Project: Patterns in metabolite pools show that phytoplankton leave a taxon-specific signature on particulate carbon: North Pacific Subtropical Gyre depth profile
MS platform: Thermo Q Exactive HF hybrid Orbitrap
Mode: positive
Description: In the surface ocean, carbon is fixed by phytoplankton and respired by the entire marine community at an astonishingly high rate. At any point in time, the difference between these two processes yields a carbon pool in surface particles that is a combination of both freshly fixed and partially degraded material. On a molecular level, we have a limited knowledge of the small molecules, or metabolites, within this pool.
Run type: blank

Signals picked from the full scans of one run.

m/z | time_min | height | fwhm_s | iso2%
113.024 | 1.02 | 1.5e5 | 8 | -
251.034 | 1.02 | 5.4e4 | 2 | -
210.008 | 1.02 | 5.0e4 | 2 | -
112.018 | 1.03 | 9.4e4 | 10 | -
323.072 | 1.03 | 6.3e4 | 1 | -
294.119 | 1.03 | 5.8e4 | 3 | -
296.134 | 1.03 | 4.2e5 | 3 | -
273.090 | 1.03 | 3.6e5 | 2 | -
374.054 | 1.03 | 9.8e4 | 2 | -
368.156 | 1.03 | 7.6e4 | 2 | -
162.088 | 1.03 | 6.7e4 | 10 | -
245.066 | 1.03 | 5.4e4 | 3 | -
143.101 | 1.03 | 5.1e4 | 9 | -
185.045 | 1.04 | 5.1e5 | 3 | -
203.055 | 1.04 | 1.4e5 | 2 | -
179.544 | 1.04 | 1.1e5 | 1 | -
158.087 | 1.04 | 7.4e4 | 1 | -
283.139 | 1.04 | 5.1e4 | 3 | -
200.057 | 1.05 | 7.6e4 | 2 | -
183.088 | 1.05 | 6.2e4 | 7 | -
111.541 | 1.05 | 4.8e4 | 2 | -
110.522 | 1.05 | 2.4e5 | 7 | -
254.124 | 1.05 | 1.1e5 | 2 | -
259.082 | 1.05 | 9.4e4 | 2 | -
132.066 | 1.06 | 2.1e5 | 153 | -
92.035 | 1.06 | 1.3e5 | 173 | -
193.014 | 1.06 | 1.2e5 | 3 | -
173.092 | 1.06 | 1.1e5 | 143 | -
294.228 | 1.06 | 9.8e4 | 2 | -
149.056 | 1.06 | 8.6e4 | 159 | -
300.165 | 1.06 | 8.1e4 | 2 | -
141.055 | 1.06 | 6.7e4 | 10 | -
150.040 | 1.06 | 6.0e4 | 7 | -
145.538 | 1.06 | 5.1e5 | 2 | -
233.079 | 1.06 | 4.5e5 | 2 | -
117.039 | 1.06 | 3.9e5 | 2 | -
248.034 | 1.06 | 3.5e5 | 2 | -
125.025 | 1.06 | 3.4e5 | 1 | -
460.293 | 1.06 | 3.4e5 | 2 | -
234.134 | 1.06 | 3.4e5 | 2 | -
138.054 | 1.06 | 2.9e5 | 2 | -
281.207 | 1.06 | 2.9e5 | 2 | -
261.112 | 1.06 | 2.6e5 | 3 | -
270.155 | 1.06 | 2.4e5 | 2 | -
144.077 | 1.06 | 2.3e5 | 198 | -
158.065 | 1.06 | 2.2e5 | 2 | -
165.114 | 1.06 | 2.1e5 | 16 | -
241.178 | 1.06 | 2.1e5 | 2 | -
223.580 | 1.06 | 2.0e5 | 2 | -
205.016 | 1.06 | 2.0e5 | 2 | -
117.103 | 1.06 | 1.8e5 | 10 | -
131.045 | 1.06 | 1.7e5 | 182 | -
641.463 | 1.06 | 1.7e5 | 2 | -
191.092 | 1.06 | 1.4e5 | 3 | -
277.176 | 1.06 | 1.4e5 | 2 | -
311.181 | 1.06 | 1.4e5 | 2 | -
286.186 | 1.06 | 1.2e5 | 2 | -
479.208 | 1.06 | 1.1e5 | 2 | -
283.150 | 1.06 | 1.0e5 | 2 | -
171.102 | 1.06 | 9.6e4 | 11 | -
171.077 | 1.06 | 8.1e4 | 12 | -
119.045 | 1.06 | 7.6e4 | 156 | -
171.088 | 1.06 | 6.7e4 | 9 | -
99.045 | 1.07 | 4.9e5 | 4 | -
171.085 | 1.07 | 4.7e5 | 1 | -
228.144 | 1.07 | 4.7e5 | 2 | -
130.087 | 1.07 | 4.5e5 | 3 | -
236.149 | 1.07 | 4.5e5 | 2 | -
131.071 | 1.07 | 3.8e5 | 2 | -
135.102 | 1.07 | 3.8e5 | 4 | -
144.102 | 1.07 | 3.8e5 | 2 | -
138.066 | 1.07 | 3.1e5 | 206 | -
239.113 | 1.07 | 3.0e5 | 2 | -
226.165 | 1.07 | 3.0e5 | 2 | -
117.091 | 1.07 | 3.0e5 | 3 | -
268.212 | 1.07 | 2.9e5 | 2 | -
210.134 | 1.07 | 2.8e5 | 2 | -
115.076 | 1.07 | 2.7e5 | 24 | -
170.027 | 1.07 | 2.6e5 | 54 | -
193.107 | 1.07 | 2.5e5 | 2 | -
171.065 | 1.07 | 2.3e5 | 3 | -
216.096 | 1.07 | 2.3e5 | 14 | -
436.221 | 1.07 | 2.3e5 | 2 | -
101.060 | 1.07 | 2.0e5 | 37 | -
226.053 | 1.07 | 2.0e5 | 39 | -
256.116 | 1.07 | 2.0e5 | 2 | -
282.191 | 1.07 | 2.0e5 | 2 | -
157.086 | 1.07 | 1.9e5 | 1 | -
253.176 | 1.07 | 1.8e5 | 2 | -
203.092 | 1.07 | 1.8e5 | 4 | -
222.637 | 1.07 | 1.7e5 | 3 | -
167.107 | 1.07 | 1.6e5 | 72 | -
297.202 | 1.07 | 1.6e5 | 2 | -
469.180 | 1.07 | 1.5e5 | 2 | -
169.123 | 1.07 | 1.5e5 | 26 | -
251.160 | 1.07 | 1.5e5 | 2 | -
118.069 | 1.07 | 1.4e5 | 81 | -
188.103 | 1.07 | 1.4e5 | 161 | -
229.068 | 1.07 | 1.4e5 | 3 | -
152.082 | 1.07 | 1.3e5 | 14 | -
419.206 | 1.07 | 1.3e5 | 2 | -
183.989 | 1.07 | 1.3e5 | 2 | -
283.187 | 1.07 | 1.2e5 | 2 | -
256.139 | 1.07 | 1.2e5 | 2 | -
153.077 | 1.07 | 1.2e5 | 41 | -
185.024 | 1.07 | 1.1e5 | 5 | -
184.108 | 1.07 | 1.1e5 | 166 | -
194.419 | 1.07 | 1.1e5 | 2 | -
163.076 | 1.07 | 1.1e5 | 18 | -
269.171 | 1.07 | 1.1e5 | 2 | -
195.830 | 1.07 | 1.0e5 | 2 | -
288.106 | 1.07 | 1.0e5 | 1 | -
266.196 | 1.07 | 9.6e4 | 2 | -
228.105 | 1.07 | 9.3e4 | 36 | -
144.138 | 1.07 | 9.2e4 | 23 | -
211.170 | 1.07 | 9.0e4 | 19 | -
214.115 | 1.07 | 9.0e4 | 21 | -
219.081 | 1.07 | 8.9e4 | 2 | -
227.201 | 1.07 | 8.8e4 | 8 | -
230.065 | 1.07 | 8.5e4 | 12 | -
215.165 | 1.07 | 8.2e4 | 6 | -
271.227 | 1.07 | 7.9e4 | 193 | -
183.138 | 1.07 | 7.6e4 | 23 | -
459.297 | 1.07 | 7.3e4 | 2 | -
141.091 | 1.07 | 1.7e5 | 83 | -
244.139 | 1.07 | 1.6e5 | 2 | -
254.196 | 1.07 | 1.3e5 | 2 | -
174.113 | 1.07 | 1.3e5 | 2 | -
142.061 | 1.07 | 1.1e5 | 199 | -
316.160 | 1.07 | 1.1e5 | 2 | -
432.262 | 1.07 | 1.0e5 | 2 | -
249.185 | 1.07 | 9.9e4 | 21 | -
252.144 | 1.07 | 9.4e4 | 2 | -
282.155 | 1.07 | 8.4e4 | 3 | -
124.051 | 1.07 | 8.4e4 | 37 | -
295.187 | 1.07 | 7.8e4 | 2 | -
209.154 | 1.07 | 6.4e4 | 28 | -
189.076 | 1.08 | 2.8e5 | 4 | -
252.108 | 1.08 | 8.9e4 | 2 | -
143.045 | 1.08 | 8.2e4 | 166 | -
260.116 | 1.08 | 7.5e4 | 2 | -
253.128 | 1.08 | 6.6e4 | 7 | -
214.064 | 1.08 | 6.5e4 | 7 | -
277.126 | 1.08 | 1.5e5 | 2 | -
257.063 | 1.08 | 1.4e5 | 4 | -
235.170 | 1.08 | 9.4e4 | 41 | -
119.086 | 1.08 | 6.3e4 | 163 | -
259.115 | 1.08 | 5.7e4 | 1 | -
152.128 | 1.09 | 3.7e5 | 3 | -
153.074 | 1.09 | 3.2e5 | 2 | -
185.100 | 1.09 | 1.8e5 | 2 | -
128.071 | 1.09 | 1.8e5 | 14 | -
235.027 | 1.09 | 1.6e5 | 3 | -
219.054 | 1.09 | 1.3e5 | 3 | -
161.056 | 1.09 | 1.0e5 | 164 | -
248.051 | 1.09 | 7.1e4 | 16 | -
217.180 | 1.09 | 7.0e4 | 82 | -
241.216 | 1.09 | 7.0e4 | 49 | -
116.547 | 1.09 | 5.9e4 | 2 | -
121.043 | 1.09 | 3.0e5 | 2 | -
128.055 | 1.09 | 2.4e5 | 3 | -
181.128 | 1.09 | 2.1e5 | 2 | -
226.129 | 1.09 | 1.7e5 | 3 | -
141.110 | 1.09 | 1.3e5 | 2 | -
176.972 | 1.09 | 9.8e4 | 201 | -
173.081 | 1.09 | 7.9e4 | 12 | -
153.055 | 1.09 | 6.9e4 | 4 | -
173.030 | 1.09 | 4.9e4 | 7 | -
222.134 | 1.10 | 7.6e4 | 2 | -
289.085 | 1.10 | 7.2e4 | 2 | -
207.029 | 1.10 | 7.1e4 | 3 | -
213.160 | 1.10 | 5.1e4 | 128 | -
177.055 | 1.10 | 4.8e4 | 30 | -
168.077 | 1.10 | 1.2e5 | 171 | -
300.202 | 1.10 | 1.1e5 | 3 | -
171.102 | 1.10 | 8.6e4 | 3 | -
141.128 | 1.10 | 4.7e4 | 49 | -
146.081 | 1.10 | 4.6e4 | 5 | -
183.113 | 1.11 | 9.2e4 | 3 | -
190.119 | 1.11 | 6.3e4 | 10 | -
123.117 | 1.11 | 6.2e4 | 9 | -
126.972 | 1.11 | 4.9e4 | 23 | -
173.130 | 1.11 | 3.0e5 | 2 | -
127.125 | 1.11 | 1.8e5 | 3 | -
99.014 | 1.11 | 7.3e4 | 7 | -
190.958 | 1.11 | 6.2e4 | 6 | -
135.081 | 1.11 | 5.2e4 | 151 | -
109.092 | 1.11 | 4.7e4 | 1 | -
155.034 | 1.12 | 1.0e5 | 3 | -
121.102 | 1.12 | 4.9e4 | 90 | -
102.533 | 1.12 | 4.8e4 | 4 | -
120.081 | 1.13 | 3.8e5 | 3 | -
171.102 | 1.13 | 7.3e4 | 3 | -
126.137 | 1.13 | 7.2e4 | 3 | -
123.117 | 1.13 | 6.9e4 | 3 | -
129.055 | 1.13 | 6.6e4 | 8 | -
93.074 | 1.13 | 6.1e4 | 8 | -
264.108 | 1.14 | 2.0e5 | 10 | -
275.110 | 1.14 | 1.9e5 | 7 | -
269.063 | 1.14 | 1.1e5 | 10 | -
206.139 | 1.14 | 6.3e4 | 2 | -
247.116 | 1.15 | 1.6e5 | 2 | -
264.144 | 1.15 | 5.2e4 | 3 | -
102.971 | 1.15 | 5.2e4 | 25 | -
270.191 | 1.15 | 1.2e5 | 2 | -
199.058 | 1.16 | 6.4e4 | 6 | -
129.055 | 1.16 | 5.4e4 | 24 | -
242.011 | 1.16 | 1.0e5 | 3 | -
134.037 | 1.16 | 7.1e4 | 2 | -
226.039 | 1.16 | 7.1e4 | 2 | -
333.118 | 1.16 | 6.3e4 | 3 | -
159.065 | 1.17 | 1.2e5 | 7 | -
168.123 | 1.17 | 5.0e4 | 5 | -
274.122 | 1.17 | 4.9e4 | 3 | -
305.121 | 1.18 | 1.0e5 | 3 | -
328.197 | 1.18 | 1.0e5 | 3 | -
283.139 | 1.19 | 5.0e4 | 2 | -
210.170 | 1.19 | 9.0e4 | 2 | -
123.117 | 1.19 | 6.0e4 | 6 | -
97.029 | 1.19 | 5.7e4 | 11 | -
187.094 | 1.19 | 5.6e4 | 1 | -
201.076 | 1.20 | 2.9e5 | 3 | -
345.118 | 1.20 | 6.4e4 | 5 | -
99.513 | 1.20 | 4.7e4 | 9 | -
100.040 | 1.21 | 4.9e5 | 160 | -
218.103 | 1.21 | 8.1e4 | 4 | -
223.058 | 1.21 | 7.9e4 | 5 | -
150.040 | 1.21 | 5.4e4 | 130 | -
135.102 | 1.22 | 1.9e5 | 6 | -
310.186 | 1.22 | 1.2e5 | 3 | -
229.071 | 1.22 | 3.9e5 | 10 | -
313.090 | 1.23 | 7.7e4 | 13 | -
196.550 | 1.23 | 4.8e4 | 2 | -
224.149 | 1.24 | 1.2e5 | 2 | -
185.081 | 1.24 | 7.4e4 | 13 | -
185.042 | 1.24 | 7.1e4 | 2 | -
208.118 | 1.24 | 5.8e4 | 2 | -
205.107 | 1.24 | 4.6e5 | 4 | -
255.087 | 1.24 | 1.6e5 | 13 | -
266.160 | 1.24 | 5.4e4 | 3 | -
240.144 | 1.25 | 4.5e5 | 4 | -
110.522 | 1.25 | 1.8e5 | 4 | -
336.129 | 1.25 | 4.9e4 | 4 | -
261.097 | 1.26 | 3.7e5 | 4 | -
273.097 | 1.26 | 2.1e5 | 13 | -
298.186 | 1.26 | 9.9e4 | 4 | -
253.128 | 1.26 | 6.8e4 | 4 | -
301.115 | 1.26 | 5.9e4 | 3 | -
270.155 | 1.26 | 5.6e4 | 3 | -
120.056 | 1.26 | 4.7e4 | 28 | -
243.087 | 1.26 | 2.3e5 | 3 | -
117.055 | 1.26 | 1.9e5 | 3 | -
185.045 | 1.26 | 1.0e5 | 5 | -
296.134 | 1.26 | 9.3e4 | 3 | -
130.557 | 1.26 | 8.8e4 | 2 | -
212.150 | 1.27 | 4.6e5 | 1 | -
99.081 | 1.27 | 2.6e5 | 9 | -
136.062 | 1.27 | 2.4e5 | 2 | -
102.067 | 1.27 | 2.0e5 | 32 | -
301.091 | 1.27 | 1.2e5 | 7 | -
122.082 | 1.27 | 1.2e5 | 2 | -
119.050 | 1.27 | 7.7e4 | 2 | -
139.563 | 1.27 | 7.6e4 | 3 | -
274.122 | 1.27 | 6.8e4 | 8 | -
196.155 | 1.27 | 6.2e4 | 27 | -
146.081 | 1.27 | 5.1e4 | 6 | -
148.019 | 1.27 | 5.0e4 | 199 | -
140.071 | 1.27 | 4.7e4 | 14 | -
113.035 | 1.27 | 4.7e4 | 19 | -
308.134 | 1.27 | 7.0e4 | 13 | -
298.150 | 1.28 | 1.1e5 | 3 | -
393.291 | 1.28 | 5.7e4 | 135 | -
150.085 | 1.28 | 5.3e4 | 3 | -
259.148 | 1.29 | 2.5e5 | 26 | -
127.051 | 1.29 | 2.2e5 | 166 | -
155.107 | 1.29 | 1.9e5 | 14 | -
326.181 | 1.29 | 1.1e5 | 3 | -
157.086 | 1.29 | 1.1e5 | 27 | -
255.232 | 1.29 | 8.6e4 | 193 | -
159.102 | 1.29 | 6.0e4 | 24 | -
127.062 | 1.29 | 5.5e4 | 20 | -
149.082 | 1.29 | 5.4e4 | 9 | -
211.062 | 1.29 | 4.8e4 | 5 | -
229.071 | 1.29 | 2.0e5 | 5 | -
189.076 | 1.29 | 1.6e5 | 5 | -
303.105 | 1.29 | 1.0e5 | 3 | -
143.107 | 1.30 | 2.8e5 | 5 | -
216.096 | 1.30 | 1.7e5 | 12 | -
183.099 | 1.30 | 1.3e5 | 3 | -
171.065 | 1.30 | 7.1e4 | 7 | -
282.191 | 1.30 | 5.5e4 | 2 | -
305.121 | 1.31 | 4.0e5 | 5 | -
231.087 | 1.31 | 6.7e4 | 6 | -
265.128 | 1.31 | 5.2e4 | 5 | -
328.197 | 1.31 | 3.3e5 | 5 | -
300.166 | 1.31 | 1.5e5 | 6 | -
247.118 | 1.31 | 1.5e5 | 6 | -
282.155 | 1.31 | 8.9e4 | 7 | -
176.103 | 1.31 | 7.3e4 | 43 | -
110.522 | 1.32 | 1.9e5 | 4 | -
287.110 | 1.32 | 1.2e5 | 5 | -
359.132 | 1.32 | 7.6e4 | 6 | -
184.540 | 1.32 | 4.7e4 | 18 | -
201.110 | 1.32 | 6.8e4 | 4 | -
316.197 | 1.32 | 5.6e4 | 3 | -
201.076 | 1.33 | 2.9e5 | 7 | -
183.064 | 1.34 | 4.7e4 | 3 | -
143.070 | 1.34 | 1.7e5 | 8 | -
118.062 | 1.34 | 5.5e4 | 14 | -
199.133 | 1.34 | 4.8e4 | 3 | -
239.092 | 1.35 | 3.6e5 | 4 | -
289.126 | 1.35 | 3.0e5 | 4 | -
274.129 | 1.35 | 9.9e4 | 4 | -
236.149 | 1.35 | 7.8e4 | 2 | -
257.102 | 1.35 | 5.8e4 | 5 | -
284.171 | 1.35 | 5.4e4 | 8 | -
216.095 | 1.35 | 1.8e5 | 20 | -
125.060 | 1.35 | 1.1e5 | 12 | -
217.071 | 1.35 | 8.2e4 | 4 | -
312.202 | 1.36 | 1.2e5 | 5 | -
279.084 | 1.36 | 1.1e5 | 4 | -
267.144 | 1.36 | 7.9e4 | 5 | -
171.102 | 1.36 | 6.5e4 | 4 | -
333.116 | 1.36 | 5.9e4 | 3 | -
107.050 | 1.36 | 4.8e4 | 8 | -
249.134 | 1.36 | 6.3e4 | 6 | -
196.550 | 1.36 | 5.3e4 | 17 | -
356.192 | 1.36 | 5.1e4 | 2 | -
311.218 | 1.37 | 1.1e5 | 2 | -
442.193 | 1.37 | 5.1e4 | 4 | -
447.148 | 1.37 | 5.1e4 | 3 | -
288.142 | 1.37 | 2.1e5 | 2 | -
193.013 | 1.38 | 2.8e5 | 4 | -
211.024 | 1.39 | 7.6e4 | 3 | -
171.102 | 1.39 | 6.2e4 | 3 | -
245.102 | 1.39 | 5.2e4 | 10 | -
342.213 | 1.40 | 9.4e4 | 3 | -
297.155 | 1.40 | 8.4e4 | 3 | -
109.065 | 1.40 | 5.9e4 | 97 | -
427.379 | 1.41 | 4.7e4 | 14 | -
239.176 | 1.41 | 7.3e4 | 2 | -
187.097 | 1.42 | 1.4e5 | 3 | -
214.115 | 1.42 | 7.0e4 | 13 | -
302.197 | 1.42 | 5.7e4 | 3 | -
227.089 | 1.42 | 4.6e4 | 3 | -
154.061 | 1.42 | 6.6e4 | 172 | -
150.103 | 1.45 | 2.7e5 | 165 | -
319.137 | 1.45 | 1.8e5 | 5 | -
168.113 | 1.45 | 1.3e5 | 175 | -
169.109 | 1.45 | 1.1e5 | 178 | -
114.103 | 1.45 | 9.7e4 | 185 | -
164.067 | 1.45 | 5.0e4 | 5 | -
136.062 | 1.46 | 2.0e5 | 1 | -
203.092 | 1.46 | 6.5e4 | 11 | -
171.085 | 1.46 | 5.6e4 | 4 | -
125.108 | 1.46 | 4.7e4 | 18 | -
131.118 | 1.47 | 6.1e4 | 144 | -
202.108 | 1.48 | 1.4e5 | 3 | -
159.113 | 1.48 | 8.9e4 | 151 | -
157.109 | 1.49 | 7.4e4 | 168 | -
303.105 | 1.50 | 1.8e5 | 9 | -
287.113 | 1.50 | 5.3e4 | 8 | -
326.181 | 1.50 | 2.2e5 | 5 | -
216.096 | 1.50 | 1.6e5 | 19 | -
214.115 | 1.50 | 8.3e4 | 20 | -
298.150 | 1.51 | 1.2e5 | 8 | -
243.087 | 1.51 | 7.0e4 | 11 | -
281.123 | 1.51 | 1.3e5 | 9 | -
363.163 | 1.51 | 7.8e4 | 4 | -
155.093 | 1.53 | 1.7e5 | 182 | -
238.165 | 1.53 | 7.4e4 | 4 | -
179.128 | 1.53 | 7.2e4 | 2 | -
224.186 | 1.53 | 7.0e4 | 2 | -
252.144 | 1.53 | 5.2e4 | 2 | -
193.107 | 1.53 | 5.7e4 | 2 | -
375.127 | 1.54 | 4.7e4 | 2 | -
118.050 | 1.56 | 2.7e5 | 163 | -
110.522 | 1.56 | 2.3e5 | 15 | -
161.035 | 1.56 | 8.5e4 | 4 | -
296.171 | 1.56 | 4.8e4 | 7 | -
171.099 | 1.57 | 5.5e5 | 3 | -
194.175 | 1.57 | 2.7e5 | 4 | -
356.192 | 1.57 | 1.7e5 | 3 | -
186.088 | 1.57 | 1.7e5 | 166 | -
321.116 | 1.57 | 9.6e4 | 3 | -
231.086 | 1.57 | 6.9e4 | 18 | -
305.100 | 1.57 | 6.8e4 | 4 | -
273.152 | 1.57 | 5.6e4 | 2 | -
325.197 | 1.57 | 5.4e4 | 2 | -
300.166 | 1.57 | 5.2e5 | 3 | -
310.186 | 1.57 | 5.0e5 | 4 | -
328.197 | 1.57 | 2.9e5 | 4 | -
344.192 | 1.57 | 2.7e5 | 7 | -
153.049 | 1.57 | 2.7e5 | 3 | -
351.213 | 1.57 | 1.5e5 | 4 | -
173.562 | 1.57 | 1.1e5 | 3 | -
157.086 | 1.57 | 9.6e4 | 2 | -
353.229 | 1.57 | 8.8e4 | 3 | -
298.186 | 1.57 | 8.4e4 | 4 | -
356.209 | 1.57 | 5.9e4 | 2 | -
